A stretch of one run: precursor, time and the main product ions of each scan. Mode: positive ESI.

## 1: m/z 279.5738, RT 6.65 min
149.136  100,
201.132  9,
205.108  38,
215.211  2,
217.273  2,
219.128  70,
233.179  3

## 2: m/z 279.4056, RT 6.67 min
149.089  83,
163.086  2,
201.036  12,
201.208  4,
204.834  13,
205.158  36,
219.161  100,
261.144  5

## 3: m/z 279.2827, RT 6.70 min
149.097  59,
169.211  2,
201.100  11,
202.117  2,
205.162  48,
215.209  10,
219.145  100,
261.211  4

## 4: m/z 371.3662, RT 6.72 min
147.150  84,
149.173  2,
151.179  3,
165.180  8,
173.211  17,
191.187  50,
207.202  42,
241.225  56,
259.237  100,
269.022  3,
283.148  3,
317.148  13,
339.273  12,
341.180  11,
353.053  3,
353.275  24

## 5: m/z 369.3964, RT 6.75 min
145.180  3,
151.148  3,
161.205  7,
189.199  13,
191.215  100,
199.155  4,
207.198  87,
217.180  7,
243.098  8,
245.086  4,
247.179  6,
251.155  9,
263.233  16,
264.273  3,
281.211  13,
295.148  5,
299.273  5,
315.198  5,
325.023  3,
332.399  6,
351.208  7

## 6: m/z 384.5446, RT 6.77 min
109.118  6,
159.179  39,
169.126  21,
171.140  8,
179.139  6,
181.110  19,
183.165  26,
185.118  6,
187.111  35,
191.208  7,
197.133  15,
199.122  14,
205.150  43,
207.239  6,
211.170  16,
223.124  6,
227.194  8,
229.174  17,
249.137  6,
255.096  9,
259.239  6,
349.184  100

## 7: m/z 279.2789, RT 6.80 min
149.130  100,
191.210  3,
201.129  9,
205.152  45,
215.242  6,
219.128  42,
222.901  4,
223.251  5,
242.275  5,
243.148  3,
261.237  6

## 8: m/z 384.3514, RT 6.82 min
129.173  9,
141.173  39,
159.190  95,
165.167  24,
169.107  28,
173.143  12,
183.164  51,
185.088  17,
187.142  53,
197.206  16,
199.185  15,
205.184  76,
211.182  16,
215.086  14,
225.106  10,
229.145  37,
237.167  10,
241.210  9,
255.123  14,
313.250  10,
349.191  100,
367.236  10

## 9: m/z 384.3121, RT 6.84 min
144.129  10,
145.161  23,
157.186  16,
159.180  51,
169.174  24,
173.218  19,
183.188  47,
185.206  24,
187.151  66,
197.152  11,
199.193  16,
205.159  94,
211.156  40,
217.241  9,
229.175  20,
249.156  12,
253.116  9,
255.162  9,
259.210  12,
277.087  9,
331.232  14,
349.153  100

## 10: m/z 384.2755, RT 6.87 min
131.147  37,
141.187  15,
143.190  10,
144.125  12,
145.187  25,
159.164  35,
167.068  10,
169.150  30,
173.185  11,
179.185  13,
183.186  20,
187.158  52,
195.180  13,
197.132  11,
199.165  33,
205.147  83,
211.127  20,
229.147  34,
231.087  13,
249.128  10,
331.177  15,
349.185  100

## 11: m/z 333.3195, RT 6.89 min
105.118  33,
134.850  16,
151.115  5,
155.086  23,
162.991  3,
172.074  22,
176.176  5,
194.086  16,
205.179  7,
217.273  34,
231.117  14,
239.148  20,
243.230  18,
245.270  4,
261.295  22,
278.151  49,
279.334  3,
297.268  100,
314.305  22,
316.267  2

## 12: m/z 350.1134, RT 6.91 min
107.134  11,
131.175  33,
145.179  10,
153.199  82,
159.160  34,
169.107  21,
181.149  15,
203.094  17,
205.128  32,
215.153  15,
221.165  24,
225.211  9,
243.153  12,
261.161  31,
277.086  14,
281.961  10,
285.243  29,
297.219  100,
298.148  13,
331.221  10,
332.307  28,
333.272  67

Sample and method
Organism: Chlosyne lacinia
Run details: material: feces; extract: methanol:water 7:3; method: positive mode, ion trap
Study: C.lacinia e T. diversifolia
